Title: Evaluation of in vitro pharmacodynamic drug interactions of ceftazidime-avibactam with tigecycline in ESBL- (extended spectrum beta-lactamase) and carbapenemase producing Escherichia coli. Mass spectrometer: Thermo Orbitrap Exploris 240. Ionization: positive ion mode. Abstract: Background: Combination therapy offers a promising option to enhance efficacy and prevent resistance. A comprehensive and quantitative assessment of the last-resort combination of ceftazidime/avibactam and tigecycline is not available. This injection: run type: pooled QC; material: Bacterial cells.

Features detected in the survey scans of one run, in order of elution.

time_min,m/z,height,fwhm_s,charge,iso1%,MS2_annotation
7.85,116.070,6.2e7,5,-,-,
7.85,270.156,3.7e7,6,1,12,C11H20N5O3+
7.85,213.123,1.2e7,18,-,-,C10H17N2O3+
7.85,86.096,1.1e7,23,-,-,C5H12N+
7.90,166.086,8.0e6,25,-,-,C9H12NO2+
7.92,360.212,3.2e7,6,1,16,
7.92,401.286,1.9e7,9,1,19,C18H37N6O4+
7.92,132.102,1.5e7,6,-,-,C6H14NO2+
7.92,122.081,1.0e7,13,-,-,
7.92,118.086,1.0e7,14,-,-,
7.93,251.106,2.7e7,6,1,10,C9H19N2O4S+
7.93,189.123,2.1e7,6,1,10,
7.98,373.280,1.1e7,8,1,18,
7.98,86.096,8.6e6,10,-,-,C5H12N+
7.99,295.128,8.7e6,4,1,15,
8.01,187.107,3.9e8,5,1,4,
8.01,188.111,3.5e7,4,1,3,
8.01,358.197,2.1e7,6,1,17,
8.01,70.065,1.9e7,6,-,-,
8.08,219.134,3.6e7,8,1,10,
8.15,116.070,3.6e7,6,-,-,
8.18,261.144,1.7e7,16,-,-,
8.18,189.123,1.3e7,5,1,8,
8.18,279.137,1.0e7,6,1,11,C11H23N2O4S+
8.18,192.086,1.0e7,8,-,-,C7H14NO5+
8.18,186.123,7.7e6,5,1,10,C8H16N3O2+
8.18,243.134,7.6e6,9,1,11,C11H19N2O4+
8.19,269.160,8.0e6,6,1,13,
8.27,226.951,6.7e7,7,1,3,
8.27,90.976,2.7e7,7,1,1,
8.27,158.964,2.1e7,7,1,3,
8.27,430.913,2.0e7,7,1,7,
8.27,362.926,1.2e7,7,1,5,
8.27,498.900,1.1e7,7,1,8,
8.27,420.884,9.1e6,7,1,6,
8.27,566.887,8.5e6,7,1,10,
8.27,488.872,7.3e6,7,1,7,
8.33,216.922,2.1e7,12,1,2,
8.35,80.948,1.8e7,15,-,-,
8.43,132.102,8.2e6,7,-,-,C6H14NO2+
8.49,132.102,1.0e7,4,-,-,
8.53,357.213,8.8e6,6,1,17,C16H29N4O5+
8.55,116.070,3.4e7,14,-,-,
8.55,132.102,1.2e7,11,-,-,
8.55,219.134,8.5e6,7,-,-,C9H19N2O4+
8.56,243.134,8.2e6,10,1,11,C11H19N2O4+
8.61,219.134,1.9e7,6,1,9,C9H19N2O4+
8.61,86.096,7.5e6,11,-,-,C5H12N+
8.62,267.108,1.0e7,6,1,12,
8.65,187.107,6.4e7,6,1,0,
8.69,116.070,3.8e7,8,1,6,
8.70,122.081,1.1e7,17,-,-,
8.72,132.102,1.3e7,7,-,-,C6H14NO2+
8.75,269.160,1.9e8,12,1,13,
8.81,132.065,1.5e7,8,1,5,
8.82,116.070,3.6e7,5,-,-,
8.82,344.181,3.5e7,5,1,15,
8.84,90.055,2.2e7,6,-,-,
8.84,132.102,1.3e7,9,-,-,C6H14NO2+
8.84,86.096,7.9e6,18,-,-,C5H12N+
8.86,116.070,4.1e7,18,-,-,
8.86,90.055,2.8e7,5,-,-,
8.86,247.128,1.4e7,12,1,10,C10H19N2O5+
8.86,366.213,8.2e6,12,1,19,
8.87,244.140,3.9e7,7,1,9,C9H18N5O3+
8.87,175.107,8.1e6,12,1,9,
8.89,122.081,4.2e7,5,1,4,
8.89,90.055,3.6e7,3,-,-,
8.89,205.118,2.5e7,6,1,9,
8.89,132.076,1.2e7,6,1,4,C4H10N3O2+
8.92,283.126,1.3e7,6,1,10,C11H20N2NaO5+
8.92,104.070,1.3e7,3,-,-,C4H10NO2+
8.95,90.055,5.1e7,5,1,4,
8.96,122.081,1.4e9,6,-,-,
8.96,104.070,1.1e8,4,-,-,C4H10NO2+
8.99,122.083,1.2e7,8,-,-,
9.01,122.078,1.3e7,6,-,-,
9.01,122.078,1.2e7,10,-,-,
9.02,359.265,1.1e8,12,1,18,
9.04,122.081,1.5e9,9,1,0,
9.04,104.070,1.3e8,6,1,4,C4H10NO2+
9.04,261.144,1.2e8,6,1,11,C11H21N2O5+
9.04,123.084,6.8e7,11,1,2,
9.05,385.255,7.3e6,9,1,19,C17H33N6O4+
9.07,120.065,3.2e7,5,-,-,C4H10NO3+
9.07,315.166,8.7e6,8,1,11,C13H23N4O5+
9.07,344.181,7.4e6,5,1,13,C15H26N3O6+
9.09,122.078,7.5e6,7,-,-,
9.10,104.070,1.0e8,7,-,-,C4H10NO2+
9.10,116.070,2.8e7,6,-,-,
9.10,102.055,1.0e7,6,1,4,
9.12,217.118,8.8e7,7,1,9,C9H17N2O4+
9.12,120.065,4.5e7,4,1,4,C4H10NO3+
9.12,74.060,1.5e7,8,1,3,
9.16,120.065,2.9e7,8,1,6,C4H10NO3+
9.18,116.070,3.5e7,7,-,-,
9.19,261.144,1.3e8,6,1,10,C11H21N2O5+
9.23,265.121,1.9e7,12,1,10,
9.29,230.113,9.6e6,6,1,10,C9H16N3O4+
9.32,116.070,3.6e7,7,-,-,
9.32,132.102,1.2e7,7,-,-,
9.32,86.096,7.8e6,31,-,-,C5H12N+
9.33,366.213,2.4e7,10,1,17,
9.35,116.070,3.2e7,6,-,-,
9.35,366.169,1.1e7,14,1,14,C14H28N3O6S+
9.39,216.134,3.7e7,9,1,8,C9H18N3O3+
9.39,387.271,1.3e7,13,1,18,
9.39,104.070,9.8e6,20,-,-,C4H10NO2+
9.41,267.108,3.1e7,9,1,11,
9.43,122.081,1.1e8,21,-,-,
9.44,286.150,5.7e7,8,1,11,C11H20N5O4+
9.46,166.053,1.6e7,13,1,5,
9.46,132.102,1.2e7,13,-,-,
9.46,451.266,9.8e6,9,1,22,
9.49,173.092,5.6e7,10,1,7,C7H13N2O3+
9.49,70.065,7.3e6,30,1,4,
9.52,357.249,7.6e6,11,1,19,
9.53,229.118,1.8e7,6,1,9,C10H17N2O4+
9.53,247.128,7.3e6,6,1,9,C10H19N2O5+
9.58,116.070,3.4e7,10,-,-,
9.58,86.096,7.2e6,4,-,-,C5H12N+
9.59,132.102,1.2e7,6,1,7,
9.66,279.100,4.3e7,10,1,10,
9.67,263.106,4.0e7,10,1,9,C10H19N2O4S+
9.67,227.655,1.4e7,13,2,26,
9.70,454.302,4.5e7,10,1,22,C22H40N5O5+
9.72,205.118,1.0e7,10,1,8,
9.73,258.144,1.1e8,7,1,11,C11H20N3O4+
9.75,122.081,6.8e7,3,-,-,
9.75,132.102,1.3e7,34,-,-,
9.77,287.117,2.8e7,7,1,13,C11H19N4O3S+
9.78,122.081,6.0e7,7,-,-,
9.80,116.070,3.4e7,12,-,-,
9.80,370.208,1.7e7,8,1,17,
9.80,76.039,7.7e6,7,1,4,
9.81,387.271,1.3e8,7,1,17,
9.81,385.255,6.9e7,8,1,17,C17H33N6O4+
9.81,193.131,2.2e7,8,2,20,
9.81,340.197,1.6e7,10,1,14,C15H26N5O4+
9.86,116.070,3.3e7,4,-,-,
9.91,359.265,1.7e7,12,1,18,
9.91,348.176,1.1e7,11,1,16,C14H26N3O7+
9.92,286.151,8.4e7,7,1,10,C11H20N5O4+
9.94,122.081,5.6e7,9,-,-,
9.94,116.070,3.4e7,6,-,-,
9.97,371.240,1.2e7,9,1,17,C16H31N6O4+
10.06,247.129,1.7e8,8,1,11,
10.09,122.081,5.2e7,9,-,-,
10.09,116.070,3.3e7,24,-,-,
10.09,86.096,7.9e6,58,-,-,C5H12N+
10.12,255.145,5.8e7,7,1,10,
10.15,106.050,1.4e7,4,-,-,
10.17,357.249,8.9e7,8,1,17,
10.17,122.081,4.5e7,6,-,-,
10.17,203.102,1.3e7,7,1,7,
10.20,269.160,2.5e8,17,-,-,
10.21,244.129,1.1e7,7,1,10,
10.29,270.164,3.1e7,15,1,4,
10.29,311.123,2.0e7,6,1,18,
10.32,258.145,4.5e7,11,1,11,C11H20N3O4+
10.32,122.081,4.4e7,8,-,-,
10.35,245.113,2.4e8,8,1,10,
10.35,334.161,8.6e6,7,1,16,C13H24N3O7+
10.37,398.203,4.4e7,15,1,17,
10.38,340.198,1.2e7,7,1,17,C15H26N5O4+
10.43,322.187,9.1e7,8,1,15,
10.46,122.081,4.3e7,6,-,-,
10.46,116.070,3.0e7,6,-,-,
10.46,454.302,9.9e6,25,-,-,C22H40N5O5+
10.48,116.070,2.8e7,3,-,-,
10.54,326.182,1.1e7,9,1,15,
10.58,122.081,4.5e7,15,-,-,
10.65,122.081,3.8e7,6,-,-,
10.68,331.234,1.9e7,14,1,16,
10.71,322.187,9.5e7,10,1,15,
10.72,288.203,3.0e8,22,1,13,C12H26N5O3+
10.79,437.250,1.8e7,11,1,21,
10.80,186.124,2.1e7,11,2,17,
10.82,116.070,3.0e7,4,-,-,
10.83,371.240,6.3e7,8,1,16,
10.86,373.255,3.1e7,6,1,16,C16H33N6O4+
10.88,148.060,2.0e8,3,1,5,glutamic acid; C5H9NO4 [M+H]+
10.88,84.044,1.7e7,3,-,-,C4H6NO+
10.92,130.050,8.4e7,4,1,7,C5H8NO3+
10.94,345.224,7.3e6,7,1,12,C14H29N6O4+
10.96,148.060,4.2e8,5,1,0,glutamic acid; C5H9NO4 [M+H]+
10.96,130.050,1.1e8,5,1,5,C5H8NO3+
10.96,84.044,3.5e7,7,1,4,C4H6NO+
10.96,102.055,2.8e7,7,1,4,
10.96,149.063,2.4e7,7,1,2,
10.97,294.181,9.1e7,9,1,16,C15H24N3O3+
10.99,102.055,2.0e7,8,1,6,
11.00,260.196,3.8e8,6,1,13,H-Lys-Leu-OH; C12H25N3O3 [M+H]+
11.00,287.117,1.4e7,6,1,12,
11.05,132.102,1.0e7,14,-,-,C6H14NO2+
11.06,122.081,3.1e7,7,-,-,
11.06,116.070,2.7e7,7,-,-,
11.06,345.249,7.4e6,6,1,16,C16H33N4O4+
11.14,370.208,1.3e7,8,1,15,
11.17,122.081,2.8e7,7,-,-,
